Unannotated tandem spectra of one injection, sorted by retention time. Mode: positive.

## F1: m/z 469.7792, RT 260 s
177.1136:56 144.0767:61 133.0857:93 89.0608:100

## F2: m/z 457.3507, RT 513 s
457.3509:100 457.2501:2

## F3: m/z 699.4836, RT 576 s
699.4789:13 667.6147:3 666.6025:13 665.6006:42 603.5369:4 602.5228:3 601.5170:3 599.5054:4 578.5188:3 577.5161:6 575.5069:6 573.4911:5 402.3584:11 401.3538:54 386.3424:4 385.3291:30 384.3268:100 384.2658:3 367.2989:4 356.2988:3 355.3012:9 117.0719:2

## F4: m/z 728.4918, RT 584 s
728.4958:100 726.5107:6 725.5157:10 604.5409:29 603.5348:52 602.5176:7 601.5185:14 599.5076:9 578.5193:5 577.5179:6 265.2587:7 175.1395:7 149.0000:11 109.1005:4

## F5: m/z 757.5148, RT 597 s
757.5187:94 755.4598:9 575.5013:3 185.0780:3 184.0732:100

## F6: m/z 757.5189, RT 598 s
757.5228:100 755.4548:4 185.0753:5 184.0732:100

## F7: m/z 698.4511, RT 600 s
698.4492:100 675.9495:8 603.5341:6 601.5145:8 599.5020:8 598.4826:5 597.4894:6 577.5270:5 576.4975:9 575.5074:24 573.4902:10 384.3286:5 337.2714:5 313.2766:4 264.2367:4 183.0397:4 123.1155:5 109.1025:4 95.0842:4

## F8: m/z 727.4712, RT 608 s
727.4721:100 725.5106:16 724.4869:5 704.9711:10 704.4688:5 604.5380:19 603.5341:71 603.4650:4 602.5244:8 601.5191:18 600.5046:9 599.5025:25 578.5289:5 577.5206:8 469.2673:4 339.2942:5 265.2529:10 190.9106:4 183.0401:9 148.9971:21 121.1009:5 109.1039:6

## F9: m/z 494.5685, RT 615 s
494.5671:100 492.3183:2 491.3089:3 309.8121:3 242.2858:2

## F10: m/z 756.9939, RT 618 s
756.9935:100 755.4598:11 734.4874:4 733.9984:4 733.4914:8 417.2353:3 184.0725:56

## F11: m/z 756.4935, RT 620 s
756.4913:100 734.4905:4 733.9907:3 733.4890:8 649.4121:3 627.5289:3 475.2808:3 417.2483:4 184.0741:33

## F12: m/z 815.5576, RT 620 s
815.5609:100 673.6097:3 632.5740:2 631.5626:5 505.3412:3 337.1040:13 215.1466:3 184.0720:15 117.0878:3

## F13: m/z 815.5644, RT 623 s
815.5598:100 813.6242:2 812.6146:5 673.6163:3 631.5684:3 629.5580:3 622.4169:2 337.1039:2 184.0730:14

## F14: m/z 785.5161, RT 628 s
785.5147:64 763.0172:2 762.5147:4 664.6279:2 660.5989:3 659.5906:4 603.5369:3 185.0745:5 184.0732:100 157.1224:2

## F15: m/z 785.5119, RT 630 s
785.5145:70 763.0126:4 762.5147:2 664.6313:2 660.6052:4 659.5903:5 603.5305:4 185.0732:6 184.0732:100

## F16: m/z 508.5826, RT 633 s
508.5821:100 203.0535:4

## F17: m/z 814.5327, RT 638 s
814.5358:100 812.6052:2 792.5272:2 792.0265:4 791.5281:5 765.4904:2 687.6126:2 649.4105:2 631.5576:2 533.3298:3 475.2880:2 184.0751:6 87.0460:2

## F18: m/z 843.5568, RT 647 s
843.5587:100 841.5630:2 821.0488:2 765.4952:3 708.4574:3 707.4428:2 649.4148:4 601.5196:2 591.3812:2 533.3275:3 475.2873:3 417.2393:4 359.1989:2 200.1238:2 184.0718:4 157.1231:2 99.0814:2 87.0477:2

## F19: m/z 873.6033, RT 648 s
873.5998:100 844.5475:3 737.4920:5 679.4637:4 621.4290:3 447.2878:3 389.2546:3 190.9077:4 186.1224:5 117.0886:3

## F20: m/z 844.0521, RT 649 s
844.0571:100 842.0754:2 821.0544:2 820.5513:3 765.5064:4 708.4648:2 707.4533:2 649.4052:2 591.3799:2 533.3265:4 417.2460:2 200.1225:2 184.0750:3 157.1222:2 87.0451:3

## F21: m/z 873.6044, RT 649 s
873.5991:100 737.5180:4 563.3779:3 505.3367:5 447.2895:4 389.2548:4 117.0884:5 99.0821:4

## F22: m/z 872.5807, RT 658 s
872.5737:100 870.6008:2 870.0977:2 849.5746:2 823.5458:2 765.4944:3 707.4677:2 649.4073:3 591.3702:3 534.3416:2 533.3265:2 475.2859:3 417.2431:4 203.1293:2 200.1204:3 157.1216:2 99.0799:1 87.0439:2

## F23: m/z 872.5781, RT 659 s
872.5766:100 870.6071:2 850.5877:2 850.0829:2 823.5368:2 765.4889:2 707.4586:4 649.4156:6 592.3904:2 591.3689:2 575.4955:2 533.3296:2 476.2917:1 475.2870:3 417.2436:3 359.2038:2 258.1596:2 200.1193:5 99.0827:1 87.0430:2

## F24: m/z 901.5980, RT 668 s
901.5980:100 899.6129:3 899.1198:4 882.5840:2 881.5839:2 824.5539:1 823.5316:2 766.5018:2 765.4954:4 708.4625:2 707.4533:2 649.4134:4 591.3710:4 533.3337:3 475.2914:3 417.2576:2 258.1652:2 229.1444:2 200.1232:2 157.1243:1 117.0897:2 87.0449:3

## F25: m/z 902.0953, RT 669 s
902.0991:100 900.1245:2 899.6302:2 899.1284:2 824.5592:2 823.5358:2 766.5029:3 765.4926:2 707.4540:4 649.4213:2 592.3753:2 591.3712:2 533.3329:4 476.2794:2 475.2876:4 417.2448:3 359.2013:2 203.1344:2 200.1197:3 157.1230:3 99.0797:1

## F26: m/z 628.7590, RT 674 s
628.7598:100 625.0405:5 409.7647:5

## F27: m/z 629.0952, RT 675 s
629.0963:100 389.2531:7

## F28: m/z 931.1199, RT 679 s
931.1212:100 929.1528:2 928.6486:2 908.1207:2 823.5258:3 766.5034:2 765.4944:3 707.4505:2 649.4126:4 591.3683:5 534.3341:2 533.3241:4 475.2917:4 417.2473:5 258.1614:2 233.1762:3 203.1262:2 117.0910:1 87.0460:2

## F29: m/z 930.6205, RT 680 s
930.6193:100 928.6384:3 928.1437:3 881.5867:3 824.5383:2 823.5614:3 766.4995:2 765.5062:3 707.4603:4 650.4246:2 649.4149:5 592.3801:2 591.3689:4 533.3311:4 475.2856:2 417.2472:2 258.1624:1 157.1265:3

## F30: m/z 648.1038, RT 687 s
648.1022:100 621.4235:3 447.2922:4 409.2620:3 337.1042:8

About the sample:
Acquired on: maXis
Method: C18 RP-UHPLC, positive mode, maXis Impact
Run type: blank
Data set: GFOP - Food - Plate12 fruit vegetable
Repository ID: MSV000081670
